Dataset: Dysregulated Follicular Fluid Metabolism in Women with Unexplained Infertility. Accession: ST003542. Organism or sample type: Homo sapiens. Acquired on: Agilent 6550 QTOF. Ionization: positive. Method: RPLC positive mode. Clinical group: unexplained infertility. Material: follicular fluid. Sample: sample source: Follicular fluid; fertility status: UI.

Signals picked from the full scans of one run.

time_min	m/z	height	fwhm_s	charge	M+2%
12.29	682.3582	3.9e3	59	-	-
12.29	390.3544	3.7e3	37	-	-
12.29	881.6194	3.7e3	27	-	-
12.29	232.0739	3.5e3	286	-	-
12.33	895.6329	1.3e4	37	1	39
12.33	893.6184	7.5e3	40	1	-
12.33	716.6219	5.5e3	59	-	-
12.33	413.2635	5.0e3	266	-	-
12.33	366.3700	4.3e3	289	-	-
12.33	867.6019	3.7e3	34	-	-
12.40	572.4851	1.2e4	278	-	-
12.40	638.5669	1.2e4	83	-	-
12.40	560.4659	7.9e3	59	1	-
12.40	600.5151	7.1e3	275	-	-
12.40	432.2355	7.0e3	92	-	-
12.40	286.1418	6.3e3	87	-	-
12.40	301.1389	5.7e3	266	-	-
12.40	508.5412	4.8e3	52	-	-
12.40	743.6406	4.3e3	34	-	-
12.40	256.2614	4.2e3	162	-	-
12.40	953.5885	4.1e3	36	-	-
12.40	398.2384	4.0e3	44	-	-
12.40	536.5720	4.0e3	45	-	-
12.40	431.3809	3.5e3	120	-	-
12.40	701.5625	3.4e3	309	-	-
12.40	636.5508	3.1e3	66	-	-
12.40	951.5776	2.6e3	23	-	-
12.40	845.7338	2.5e3	45	-	-
12.40	108.0567	2.3e3	27	-	-
12.44	516.4220	1.2e4	282	1	-
12.44	662.5668	6.7e3	95	1	-
12.44	576.4636	6.5e3	78	-	-
12.44	629.5512	5.8e3	291	-	-
12.44	121.0285	4.6e3	305	-	-
12.44	592.4544	4.3e3	194	-	-
12.44	447.3436	4.0e3	275	-	-
12.44	518.3189	3.5e3	145	-	-
12.44	610.5400	2.9e3	72	-	-
12.52	664.5829	9.5e3	92	1	-
12.52	494.5619	8.2e3	94	1	-
12.52	804.5471	5.5e3	55	1	-
12.52	843.7222	4.3e3	82	-	-
12.52	732.5489	3.7e3	272	-	-
12.52	559.5143	3.7e3	258	-	-
12.52	634.4471	3.4e3	282	-	-
12.52	725.5510	3.2e3	24	-	-
12.52	250.0847	3.1e3	51	-	-
12.52	678.4713	3.0e3	207	-	-
12.52	955.5910	2.9e3	27	-	-
12.57	640.5822	1.3e4	86	1	-
12.57	780.5463	9.0e3	70	1	-
12.57	360.3204	8.4e3	266	-	-
12.57	312.3234	5.2e3	293	-	-
12.57	351.2042	5.0e3	287	-	-
12.57	420.3163	3.9e3	279	-	-
12.57	205.0846	3.8e3	293	-	-
12.57	590.4208	2.8e3	275	-	-
12.57	546.3511	2.6e3	50	-	-
12.57	735.5677	2.6e3	39	-	-
12.57	838.5044	2.5e3	17	-	-
12.57	792.5843	2.4e3	46	-	-
12.61	612.5511	4.4e3	172	-	-
12.61	587.5436	3.7e3	258	-	-
12.61	756.5490	2.8e3	50	-	-
12.61	577.4669	2.6e3	35	-	-
12.61	113.0588	2.1e3	20	-	-
12.68	279.1570	1.1e4	291	-	-
12.68	360.2877	7.8e3	71	-	-
12.68	415.2086	6.6e3	289	-	-
12.68	833.5808	3.4e3	49	-	-
12.68	643.6000	2.9e3	246	-	-
12.68	209.1185	2.5e3	38	-	-
12.74	614.5665	7.4e3	275	1	-
12.74	586.5370	3.2e3	268	-	-
12.74	742.5702	3.0e3	49	-	-
12.79	546.3955	4.3e3	286	-	-
12.79	261.1299	3.8e3	266	-	-
12.79	626.5681	3.1e3	261	-	-
12.79	658.5870	2.8e3	244	-	-
12.79	688.5720	2.6e3	256	-	-
12.86	628.5483	1.3e4	278	-	-
12.86	478.3859	3.7e3	275	-	-
12.92	795.7210	6.0e3	262	-	-
12.92	365.1028	3.6e3	251	-	-
12.92	812.7531	3.4e3	248	-	-
12.98	492.4012	9.2e3	279	-	-
12.98	741.6747	6.2e3	262	-	-
12.98	772.5973	2.2e3	53	-	-
13.04	544.3362	2.8e3	191	-	-
13.04	976.8148	2.1e3	58	-	-
13.04	873.6380	2.0e3	34	-	-
13.10	698.6203	2.7e3	52	-	-
13.16	642.5951	6.3e3	271	-	-
13.16	570.4537	2.7e3	256	-	-
13.16	574.4255	2.5e3	242	-	-
13.23	685.6131	9.3e3	274	-	-
13.23	832.7303	4.4e3	272	1	-
13.23	129.9930	2.0e3	27	-	-
13.29	461.2696	8.1e3	291	-	-
13.29	738.6547	3.0e3	242	-	-
